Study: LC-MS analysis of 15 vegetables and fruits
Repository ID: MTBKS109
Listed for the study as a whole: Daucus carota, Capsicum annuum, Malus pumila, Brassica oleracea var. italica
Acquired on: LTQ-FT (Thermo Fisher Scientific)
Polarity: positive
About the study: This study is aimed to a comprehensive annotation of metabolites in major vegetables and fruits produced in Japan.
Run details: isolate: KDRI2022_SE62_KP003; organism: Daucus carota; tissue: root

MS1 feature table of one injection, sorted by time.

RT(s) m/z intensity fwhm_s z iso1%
6126 684.621 1.6e4 64 - -
6126 377.325 1.5e4 30 - -
6129 967.417 2.7e4 131 - -
6129 528.299 1.8e4 116 - -
6132 685.204 6.0e4 85 - -
6132 542.319 1.3e4 25 - -
6132 1124.119 1.3e4 17 - -
6136 938.868 3.0e4 56 - -
6136 687.202 2.2e4 61 1 62
6136 422.237 1.6e4 66 - -
6136 694.492 1.3e4 29 - -
6136 355.282 1.2e4 46 - -
6136 488.271 1.1e4 25 - -
6139 954.868 1.9e4 35 - -
6139 618.414 1.6e4 27 - -
6139 664.450 1.4e4 69 - -
6144 610.565 2.7e4 271 - -
6144 962.241 2.2e4 16 - -
6144 524.300 1.5e4 39 - -
6144 436.308 1.5e4 43 - -
6144 391.283 1.4e4 39 - -
6144 492.284 1.3e4 43 - -
6144 329.289 1.0e4 30 - -
6148 686.203 4.3e4 85 - -
6148 750.204 4.1e4 15 - -
6148 542.260 2.1e4 40 - -
6151 698.212 1.6e4 36 - -
6151 401.292 8.7e3 47 - -
6154 370.331 1.5e4 17 - -
6154 584.327 1.4e4 40 - -
6154 426.266 8.5e3 52 - -
6160 604.395 2.1e4 23 - -
6160 967.425 2.0e4 40 - -
6160 552.340 1.5e4 26 - -
6160 420.261 1.2e4 26 - -
6160 540.303 1.0e4 27 - -
6162 612.645 4.7e4 280 - -
6162 649.944 3.0e4 26 - -
6162 466.266 1.7e4 56 - -
6162 484.402 1.5e4 93 - -
6162 470.266 1.2e4 26 - -
6162 955.877 1.1e4 26 - -
6165 614.739 5.4e4 246 - -
6165 671.962 3.5e4 263 - -
6165 562.951 2.5e4 24 - -
6165 959.674 2.4e4 40 - -
6165 558.314 2.2e4 24 - -
6165 847.065 2.1e4 55 - -
6165 406.241 1.2e4 24 - -
6165 538.325 1.2e4 29 - -
6165 642.570 1.1e4 38 - -
6165 267.268 1.0e4 51 - -
6165 633.578 8.7e3 18 - -
6168 675.749 5.9e4 190 - -
6168 537.536 3.9e4 83 1 43
6168 747.087 3.8e4 105 - -
6168 326.306 3.6e4 13 - -
6168 748.640 3.3e4 52 - -
6168 1286.199 2.9e4 31 - -
6168 684.613 2.6e4 23 - -
6168 615.792 2.2e4 158 - -
6168 670.706 2.1e4 105 - -
6168 590.385 2.1e4 47 - -
6168 426.234 1.6e4 178 - -
6168 611.606 1.4e4 31 - -
6168 699.598 1.4e4 22 - -
6171 677.022 6.6e4 144 - -
6171 673.219 6.3e4 217 - -
6171 962.241 3.1e4 67 - -
6171 438.268 2.1e4 30 - -
6171 736.603 2.0e4 24 - -
6171 392.228 1.4e4 29 - -
6171 496.284 1.3e4 34 - -
6171 364.234 9.4e3 23 - -
6175 964.822 3.0e4 49 - -
6175 663.457 2.1e4 45 - -
6175 702.210 1.8e4 25 - -
6175 428.248 1.6e4 29 - -
6175 620.363 8.3e3 11 - -
6177 408.259 1.4e4 85 - -
6177 434.276 1.1e4 34 - -
6180 848.630 2.1e4 26 - -
6180 751.773 1.8e4 12 - -
6183 478.298 1.9e4 45 - -
6183 408.221 9.2e3 20 - -
6183 396.223 6.9e3 9 - -
6185 846.066 1.7e4 25 - -
6185 500.280 1.1e4 26 - -
6187 542.315 1.7e4 97 - -
6187 414.233 1.2e4 42 - -
6189 584.481 1.4e4 20 - -
6189 556.330 1.2e4 24 - -
6189 366.212 9.6e3 19 - -
6192 424.260 1.4e4 20 - -
6192 694.499 1.3e4 17 - -
6195 959.680 2.1e4 47 - -
6195 380.230 1.1e4 23 - -
6195 422.240 1.1e4 32 - -
6195 620.345 9.9e3 22 - -
6198 540.449 3.2e4 19 - -
